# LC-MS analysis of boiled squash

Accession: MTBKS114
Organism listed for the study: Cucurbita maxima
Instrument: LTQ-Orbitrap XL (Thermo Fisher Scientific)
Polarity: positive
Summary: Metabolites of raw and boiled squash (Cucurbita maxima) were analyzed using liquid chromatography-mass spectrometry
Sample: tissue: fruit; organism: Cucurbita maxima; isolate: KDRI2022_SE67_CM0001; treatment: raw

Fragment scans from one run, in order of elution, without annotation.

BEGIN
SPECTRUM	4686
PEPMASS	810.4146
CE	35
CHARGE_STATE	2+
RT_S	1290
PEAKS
736.6675[100]
679.8441[36]
680.5775[26]
1164.4774[19]
666.0654[13]
1165.4686[11]
787.8609[9]
1065.4048[8]
722.4199[8]
723.0871[8]
788.5765[7]
1221.4253[7]
793.1231[6]
1222.5061[6]
736.0041[5]
994.4048[4]
728.0715[4]
1066.4850[4]
1166.5151[3]
794.1201[3]
308.1473[3]
995.4605[2]
END

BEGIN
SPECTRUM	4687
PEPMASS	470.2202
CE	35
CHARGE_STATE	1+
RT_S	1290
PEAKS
452.2059[100]
331.1396[30]
275.1985[22]
285.1752[21]
313.1166[16]
434.1588[13]
257.2667[10]
165.0187[8]
406.3688[8]
303.2489[6]
267.2311[6]
424.1989[6]
136.9875[5]
418.3440[4]
388.2013[3]
269.2843[3]
416.2351[2]
183.0225[2]
239.2121[2]
END

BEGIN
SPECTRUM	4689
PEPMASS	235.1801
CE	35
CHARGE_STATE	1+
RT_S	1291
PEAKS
86.0411[100]
87.0686[6]
END

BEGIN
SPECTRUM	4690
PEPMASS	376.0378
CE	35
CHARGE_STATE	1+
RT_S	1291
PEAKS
307.9716[100]
309.0215[5]
END

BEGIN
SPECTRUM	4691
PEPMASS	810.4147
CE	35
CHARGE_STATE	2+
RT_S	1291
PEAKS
736.3177[100]
680.0039[89]
737.0009[86]
1164.4468[35]
788.1076[27]
1165.4666[21]
1221.5026[16]
665.8607[14]
1065.5356[14]
722.3954[14]
680.9669[14]
723.0602[13]
793.5903[12]
666.5718[11]
1222.5364[11]
1066.5642[8]
727.7123[7]
994.4294[7]
1166.5409[6]
792.7864[5]
308.2198[5]
789.0532[4]
END

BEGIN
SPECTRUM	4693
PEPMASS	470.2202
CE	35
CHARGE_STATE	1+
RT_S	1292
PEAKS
452.2265[100]
331.1379[31]
275.2040[20]
285.1614[19]
313.2037[16]
434.1813[12]
257.2249[11]
164.8826[8]
406.2877[8]
303.1295[7]
267.1420[6]
424.3092[6]
137.1072[5]
239.2691[3]
418.2217[3]
269.2494[3]
183.0548[3]
416.2977[3]
349.2851[2]
388.2828[2]
END

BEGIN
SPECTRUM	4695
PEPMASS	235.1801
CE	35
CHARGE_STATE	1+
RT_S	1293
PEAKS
86.0564[100]
87.0447[5]
END

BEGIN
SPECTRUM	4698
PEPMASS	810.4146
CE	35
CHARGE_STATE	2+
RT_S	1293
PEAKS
736.3876[100]
680.0496[77]
737.0292[73]
1164.4695[28]
666.0904[19]
1165.5151[16]
787.8559[16]
1221.4458[14]
788.5620[13]
722.3952[12]
680.9575[12]
793.6019[12]
1065.4434[12]
723.0673[11]
1222.4976[8]
1066.4290[8]
994.3823[7]
728.0599[6]
792.7878[6]
1166.4233[5]
538.2565[4]
995.4248[3]
END

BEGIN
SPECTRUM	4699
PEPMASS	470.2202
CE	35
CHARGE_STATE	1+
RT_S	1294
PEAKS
452.1987[100]
331.1260[27]
275.1744[19]
285.1839[19]
313.1793[14]
434.1805[12]
257.1595[10]
165.0366[8]
406.2270[8]
303.1611[6]
424.2117[6]
267.1331[5]
137.1187[5]
418.4165[4]
239.2888[3]
269.2395[3]
295.1417[2]
416.0795[2]
388.3013[2]
END

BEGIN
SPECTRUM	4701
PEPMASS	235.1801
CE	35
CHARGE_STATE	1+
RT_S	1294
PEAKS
86.0512[100]
87.0433[6]
END

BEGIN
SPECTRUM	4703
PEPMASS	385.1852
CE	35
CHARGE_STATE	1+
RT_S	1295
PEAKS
223.0489[100]
137.0899[3]
END

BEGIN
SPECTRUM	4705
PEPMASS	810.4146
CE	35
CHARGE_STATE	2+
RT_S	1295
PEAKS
736.4482[100]
679.7755[43]
1164.5586[25]
787.9560[18]
722.5262[15]
665.9880[14]
1221.4216[13]
680.4081[11]
1065.3765[11]
801.7061[7]
793.4540[6]
994.3526[6]
1165.5934[6]
727.6981[5]
792.7465[5]
1222.5363[4]
1066.3783[3]
308.2114[3]
456.1426[2]
1358.5735[2]
1163.9465[2]
END

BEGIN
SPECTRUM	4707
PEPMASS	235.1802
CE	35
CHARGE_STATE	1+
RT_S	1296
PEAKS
86.0530[100]
87.1456[5]
END

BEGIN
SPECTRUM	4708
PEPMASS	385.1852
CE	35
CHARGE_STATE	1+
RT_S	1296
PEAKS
223.1207[100]
137.1114[3]
END

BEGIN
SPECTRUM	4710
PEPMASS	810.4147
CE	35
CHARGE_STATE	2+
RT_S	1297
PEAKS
736.2790[100]
737.0079[98]
679.7416[54]
680.3747[34]
1164.4812[31]
788.1129[29]
722.7137[22]
1165.4734[20]
666.4655[17]
680.9985[17]
793.4261[16]
1221.4580[15]
665.7947[13]
1065.4658[11]
1222.4875[9]
727.6512[8]
994.3813[7]
1066.4772[7]
1166.5898[5]
995.3636[4]
1358.4855[4]
737.9727[4]
END

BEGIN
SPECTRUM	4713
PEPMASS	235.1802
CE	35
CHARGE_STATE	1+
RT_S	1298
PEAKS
86.0222[100]
87.0605[6]
END

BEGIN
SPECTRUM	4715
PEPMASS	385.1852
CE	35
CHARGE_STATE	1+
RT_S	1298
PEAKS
223.0750[100]
137.1364[3]
END

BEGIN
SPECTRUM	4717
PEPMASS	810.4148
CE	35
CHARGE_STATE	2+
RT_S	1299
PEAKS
736.4865[100]
679.9207[53]
1164.4526[24]
787.9389[16]
722.5168[16]
665.9428[16]
1221.4362[12]
1065.4535[9]
793.1130[8]
1165.5021[7]
994.4319[6]
801.8262[6]
727.7147[6]
1222.5913[3]
308.2469[2]
439.1587[2]
1066.4731[2]
456.2137[2]
1136.4431[2]
END

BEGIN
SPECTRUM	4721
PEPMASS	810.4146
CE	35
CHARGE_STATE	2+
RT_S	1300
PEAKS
736.5283[100]
680.2139[48]
1164.4794[19]
737.4214[14]
788.0610[14]
666.0792[14]
1165.4460[11]
1221.4834[9]
1065.3577[8]
723.0082[8]
722.3218[7]
793.1011[6]
679.5825[6]
1222.5640[5]
727.6557[5]
1066.4788[4]
994.4158[4]
666.9299[3]
1166.4663[3]
794.0626[3]
788.9225[3]
995.4099[3]
END

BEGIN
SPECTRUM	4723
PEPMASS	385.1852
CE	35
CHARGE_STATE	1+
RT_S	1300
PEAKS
223.1479[100]
367.1710[13]
365.9765[6]
137.1185[5]
338.9933[3]
294.9991[2]
340.0353[2]
END

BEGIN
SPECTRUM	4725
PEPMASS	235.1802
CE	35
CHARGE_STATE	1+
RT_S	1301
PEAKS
86.0097[100]
87.0928[5]
END

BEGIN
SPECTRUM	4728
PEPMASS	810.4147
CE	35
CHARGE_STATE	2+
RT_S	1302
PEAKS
736.5053[100]
680.0119[46]
1164.4565[19]
788.0917[16]
737.4814[15]
666.1208[14]
1165.5110[11]
680.9679[10]
1221.5177[9]
723.0259[9]
1065.4203[7]
722.3455[6]
793.4596[6]
727.6639[5]
1222.5393[4]
1066.4617[4]
994.3759[4]
789.0405[3]
792.7451[3]
995.3569[3]
456.0864[3]
308.2126[2]
END

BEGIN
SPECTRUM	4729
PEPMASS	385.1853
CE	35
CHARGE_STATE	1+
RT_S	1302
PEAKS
223.1874[100]
367.0739[28]
294.7961[11]
340.1440[9]
366.2068[8]
349.2861[7]
325.2579[7]
370.0500[6]
359.7746[5]
137.1053[5]
205.1273[3]
376.0350[3]
348.6835[3]
323.3149[3]
259.0813[2]
303.0975[2]
END

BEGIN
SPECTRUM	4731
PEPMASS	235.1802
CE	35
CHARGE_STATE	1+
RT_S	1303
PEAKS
86.0712[100]
87.1306[5]
END

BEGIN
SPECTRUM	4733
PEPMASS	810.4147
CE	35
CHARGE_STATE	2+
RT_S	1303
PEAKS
736.3034[100]
737.0074[97]
680.5082[57]
679.8222[51]
1164.4546[39]
722.5813[25]
666.0490[20]
787.8212[19]
1165.5267[19]
1221.5471[17]
788.6045[14]
793.0889[14]
1065.3820[14]
1222.6078[11]
727.8132[11]
1066.3895[9]
723.4818[8]
994.4150[6]
666.9439[6]
794.0923[6]
308.1371[5]
1166.4906[5]
END

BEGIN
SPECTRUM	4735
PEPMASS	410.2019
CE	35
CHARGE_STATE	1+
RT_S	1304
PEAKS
306.8640[100]
324.8638[47]
288.8716[18]
324.1731[9]
341.8456[8]
374.9174[8]
162.9701[5]
357.0740[4]
END

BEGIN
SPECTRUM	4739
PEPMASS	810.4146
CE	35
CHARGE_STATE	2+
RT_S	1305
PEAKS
736.5551[100]
679.8548[34]
680.5234[22]
1164.5007[19]
1165.4757[12]
737.4895[10]
665.9416[10]
787.8995[9]
723.0394[8]
788.5292[8]
1065.4082[8]
1221.4443[8]
722.3233[7]
793.2510[7]
1222.5085[6]
666.6802[5]
1066.5010[4]
794.0549[3]
994.3310[3]
728.1162[3]
1166.5647[3]
308.1951[2]
END

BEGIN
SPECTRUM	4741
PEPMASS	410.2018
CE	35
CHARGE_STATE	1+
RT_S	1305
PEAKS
306.9955[100]
288.7811[21]
374.9609[18]
341.9369[18]
306.3687[17]
357.0099[9]
162.9724[7]
392.3123[4]
374.2254[4]
END

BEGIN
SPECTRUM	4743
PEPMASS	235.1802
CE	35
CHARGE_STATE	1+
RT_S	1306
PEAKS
86.0380[100]
87.1072[7]
END

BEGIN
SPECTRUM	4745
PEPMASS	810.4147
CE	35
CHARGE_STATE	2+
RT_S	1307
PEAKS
736.3758[100]
737.0255[73]
679.8530[53]
680.6004[38]
1164.4470[29]
722.5855[23]
1165.5137[20]
788.6114[18]
1065.4117[12]
1221.4360[12]
665.8732[12]
666.5434[12]
787.8500[11]
793.6481[9]
1222.5059[8]
727.7661[7]
1066.4758[6]
994.3934[5]
728.6141[5]
1166.5796[5]
792.8177[5]
308.1592[4]
END

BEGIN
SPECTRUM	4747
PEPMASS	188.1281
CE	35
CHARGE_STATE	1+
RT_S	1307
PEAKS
170.0414[100]
123.9492[13]
79.0181[4]
END

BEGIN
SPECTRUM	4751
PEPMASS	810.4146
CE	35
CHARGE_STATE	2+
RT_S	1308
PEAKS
736.5172[100]
679.8229[28]
680.4610[27]
1164.4432[20]
737.4412[14]
666.0466[13]
1165.5261[12]
787.8371[12]
788.6241[10]
793.2697[9]
722.3506[9]
1065.4148[8]
1221.5654[8]
723.1406[7]
1222.5540[6]
727.7270[6]
994.3790[4]
1066.4623[3]
308.1410[3]
794.0860[3]
1166.5625[2]
538.2670[2]
END

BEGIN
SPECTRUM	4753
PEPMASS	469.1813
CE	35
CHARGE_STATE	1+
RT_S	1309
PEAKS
451.1220[100]
433.1922[30]
415.1610[6]
349.2570[5]
325.1276[5]
432.5114[5]
END

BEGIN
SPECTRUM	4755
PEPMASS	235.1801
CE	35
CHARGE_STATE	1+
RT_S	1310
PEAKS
86.0358[100]
87.1128[5]
END

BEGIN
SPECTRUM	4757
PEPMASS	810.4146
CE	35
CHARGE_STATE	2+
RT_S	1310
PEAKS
736.2981[100]
737.1130[99]
679.7811[54]
680.5482[52]
1164.4214[37]
788.0583[30]
722.7949[27]
666.0547[24]
1165.5133[19]
1221.5044[15]
1065.4343[13]
1222.5037[13]
793.5507[11]
727.7294[9]
1066.3948[8]
994.3328[7]
1166.5061[6]
788.9979[5]
308.2173[4]
792.7469[4]
728.5939[4]
666.9892[4]
END

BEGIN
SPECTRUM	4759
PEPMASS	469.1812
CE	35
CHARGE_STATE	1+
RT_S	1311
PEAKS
451.1071[100]
433.0807[33]
349.2458[9]
415.1424[6]
325.2086[5]
END

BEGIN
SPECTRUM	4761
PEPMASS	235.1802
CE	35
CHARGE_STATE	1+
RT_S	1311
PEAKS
86.0165[100]
87.1362[5]
END

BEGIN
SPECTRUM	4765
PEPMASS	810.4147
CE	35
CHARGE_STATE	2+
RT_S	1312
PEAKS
736.4254[100]
679.9316[52]
1164.4536[27]
722.4689[15]
787.8104[15]
665.9614[13]
1221.4492[12]
1065.3904[10]
1165.4579[7]
793.4140[5]
801.6879[5]
994.3693[5]
727.8389[5]
1222.5758[4]
788.4908[4]
308.1480[3]
792.6920[3]
538.3029[3]
1066.5616[3]
456.1505[2]
1136.4961[2]
END

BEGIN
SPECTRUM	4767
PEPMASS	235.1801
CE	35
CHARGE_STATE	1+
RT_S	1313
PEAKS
86.0381[100]
87.0570[5]
END

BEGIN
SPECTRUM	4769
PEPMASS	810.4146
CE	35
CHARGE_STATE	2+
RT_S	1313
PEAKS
736.5526[100]
679.7681[30]
680.5081[27]
1164.5271[18]
1165.5378[14]
737.5194[14]
666.1021[13]
1221.5250[9]
788.5146[8]
1065.4653[8]
722.3705[8]
723.1788[7]
787.7600[7]
1066.5006[5]
727.6478[5]
994.3023[5]
1222.5618[5]
793.5794[5]
728.5097[4]
792.7961[4]
1166.5116[3]
667.0580[3]
END

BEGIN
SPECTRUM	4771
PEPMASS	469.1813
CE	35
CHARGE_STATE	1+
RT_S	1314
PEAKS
451.1908[100]
433.1613[22]
349.1594[13]
415.1193[6]
325.3618[6]
295.1602[2]
END

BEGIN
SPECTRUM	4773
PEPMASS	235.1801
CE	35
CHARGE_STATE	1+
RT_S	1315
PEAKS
86.0098[100]
87.1212[5]
END

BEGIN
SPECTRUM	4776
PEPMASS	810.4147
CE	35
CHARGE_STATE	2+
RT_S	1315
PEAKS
736.3183[100]
737.0078[98]
680.0283[91]
1164.5416[38]
722.6104[26]
666.1375[24]
1165.5593[20]
787.8135[19]
1221.4619[16]
1065.3705[15]
788.6205[15]
793.2986[15]
680.9581[14]
727.6687[12]
1066.3635[9]
1222.5305[9]
994.3865[6]
308.1517[5]
1166.5875[5]
728.5201[4]
794.1594[4]
723.4573[4]
END

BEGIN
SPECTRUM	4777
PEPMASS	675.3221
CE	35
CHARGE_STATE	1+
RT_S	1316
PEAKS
529.1303[100]
349.1504[24]
511.1180[24]
656.6743[21]
513.3818[20]
331.0609[19]
367.4027[14]
313.2695[13]
351.2404[10]
299.1379[7]
643.1976[7]
285.2605[7]
233.2077[7]
590.1810[7]
657.3563[6]
602.9804[5]
403.2051[5]
631.4357[5]
267.3282[5]
474.1598[4]
638.7292[4]
476.8985[4]
END

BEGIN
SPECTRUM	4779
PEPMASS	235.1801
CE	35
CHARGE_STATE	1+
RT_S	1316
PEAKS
86.0436[100]
87.1120[5]
END

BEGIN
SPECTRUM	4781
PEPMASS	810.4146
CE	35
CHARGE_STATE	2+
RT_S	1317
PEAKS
736.3745[100]
737.0244[73]
679.7621[49]
680.5513[48]
1164.4385[28]
788.0396[27]
722.5762[20]
1165.4207[15]
1221.4795[15]
665.8617[14]
666.5600[13]
1065.4448[12]
1222.4615[10]
1066.4910[7]
792.7402[7]
994.4501[6]
727.6694[6]
793.3870[6]
794.0649[6]
1166.4724[5]
789.0197[5]
456.2029[4]
END

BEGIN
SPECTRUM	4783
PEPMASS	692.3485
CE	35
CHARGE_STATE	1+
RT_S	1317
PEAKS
656.9085[100]
674.8267[40]
639.0693[35]
476.8380[18]
655.9150[16]
602.4182[15]
638.3181[12]
366.9894[11]
458.9545[10]
349.1382[10]
663.6688[9]
577.2280[9]
660.1136[7]
330.9801[6]
516.0137[6]
494.2710[6]
510.3984[6]
379.0869[5]
314.9855[4]
668.9063[4]
673.6468[3]
491.6920[3]
END

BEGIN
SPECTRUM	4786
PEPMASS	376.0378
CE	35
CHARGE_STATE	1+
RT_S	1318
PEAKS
307.9894[100]
309.0851[3]
END

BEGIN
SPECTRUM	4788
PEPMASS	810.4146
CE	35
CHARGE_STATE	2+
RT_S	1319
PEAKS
736.3071[100]
737.0195[97]
679.7872[58]
680.5381[56]
1164.5050[33]
787.8465[19]
1165.5253[17]
666.5250[17]
788.5421[16]
723.0933[14]
722.3653[14]
1065.3948[14]
1221.5354[13]
665.7823[13]
727.6249[10]
1222.5747[9]
1066.5045[8]
793.4973[8]
994.3454[7]
792.7021[5]
1166.5587[5]
794.2059[4]
END

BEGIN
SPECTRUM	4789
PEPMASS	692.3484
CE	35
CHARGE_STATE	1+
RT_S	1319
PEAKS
656.8857[100]
674.6890[63]
638.6840[46]
656.2485[45]
477.0596[16]
659.4012[13]
331.1500[13]
675.4171[12]
647.0538[9]
660.3243[9]
459.0393[8]
512.3849[8]
652.4355[7]
601.9010[7]
528.9321[6]
367.2789[6]
657.6093[6]
544.4114[6]
639.3537[5]
492.7776[5]
308.9166[5]
616.7630[5]
END

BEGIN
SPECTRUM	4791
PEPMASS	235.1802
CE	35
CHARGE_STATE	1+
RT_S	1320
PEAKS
86.0405[100]
87.0289[6]
END

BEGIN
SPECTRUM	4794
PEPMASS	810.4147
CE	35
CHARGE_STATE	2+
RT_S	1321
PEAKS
736.7038[100]
680.2270[49]
1164.4417[19]
666.0764[14]
722.5772[12]
1165.4954[11]
736.0610[10]
1221.5663[9]
788.5167[9]
787.9035[8]
1065.4637[8]
793.1752[7]
994.3896[5]
679.5994[5]
1222.4928[4]
728.1240[4]
1066.4393[4]
1166.5107[3]
794.1079[3]
723.4908[3]
727.3798[3]
308.1995[3]
END

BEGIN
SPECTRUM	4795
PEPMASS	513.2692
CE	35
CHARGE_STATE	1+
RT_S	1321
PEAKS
453.4955[100]
454.2158[94]
451.1882[83]
470.4514[73]
332.9177[72]
355.1726[50]
432.6510[47]
496.2651[45]
349.2581[44]
477.2347[40]
268.7543[38]
301.1676[37]
469.3671[32]
423.1268[32]
310.1719[25]
462.7076[25]
312.9244[24]
483.0054[20]
495.2826[17]
365.2692[15]
168.8880[15]
275.2762[9]
END

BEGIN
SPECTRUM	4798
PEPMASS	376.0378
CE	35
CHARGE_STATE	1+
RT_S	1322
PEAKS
307.9036[100]
308.9926[6]
END

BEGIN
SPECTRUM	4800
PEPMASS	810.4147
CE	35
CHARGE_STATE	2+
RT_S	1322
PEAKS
736.5581[100]
679.7922[34]
680.6199[26]
1164.5085[21]
737.4555[16]
788.0083[15]
1165.5306[14]
1065.4767[10]
665.8646[9]
666.5644[8]
723.0317[8]
1221.4482[7]
1222.4973[6]
722.3185[6]
727.6122[6]
1066.4711[5]
793.6226[5]
994.3665[4]
789.0580[3]
792.8312[3]
1166.4695[3]
728.5352[3]
END

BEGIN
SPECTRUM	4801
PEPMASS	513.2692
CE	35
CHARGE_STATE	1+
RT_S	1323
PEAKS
469.1276[100]
495.5544[51]
483.8817[46]
465.5630[27]
163.0405[24]
383.1405[22]
440.2960[21]
459.3885[20]
467.5639[17]
389.3610[16]
443.7806[15]
492.9424[15]
285.3510[14]
333.3356[14]
291.1650[14]
471.5515[13]
463.6895[12]
371.4160[11]
374.2476[11]
331.3069[10]
458.7773[8]
309.0296[7]
END

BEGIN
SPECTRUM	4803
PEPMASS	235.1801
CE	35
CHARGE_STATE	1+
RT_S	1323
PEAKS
86.0404[100]
87.0951[5]
END

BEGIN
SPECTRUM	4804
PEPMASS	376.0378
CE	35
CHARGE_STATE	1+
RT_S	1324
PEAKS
307.9718[100]
309.0657[5]
END

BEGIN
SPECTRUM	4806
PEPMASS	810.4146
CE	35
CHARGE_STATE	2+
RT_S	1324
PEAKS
736.5598[100]
680.0090[44]
1164.4144[20]
722.5962[15]
788.0638[14]
666.0513[13]
737.5379[12]
1165.4927[10]
680.8826[10]
1065.4341[8]
1221.5219[8]
1222.5442[5]
727.7041[5]
793.1882[5]
794.0782[4]
1066.4860[4]
1166.5233[4]
789.2194[3]
994.4980[3]
723.4681[3]
308.1646[2]
995.3662[2]
END

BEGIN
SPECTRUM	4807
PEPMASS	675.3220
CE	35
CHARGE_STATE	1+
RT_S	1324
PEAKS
529.1006[100]
349.2552[35]
331.1840[35]
656.8227[28]
512.9483[24]
643.1454[14]
313.1154[14]
555.2938[13]
296.0823[13]
634.4767[12]
511.1800[12]
561.6437[10]
366.9268[8]
299.2015[7]
629.5239[7]
532.4792[6]
658.7773[6]
495.2143[6]
657.4710[6]
554.4896[6]
519.3419[5]
600.1406[5]
END
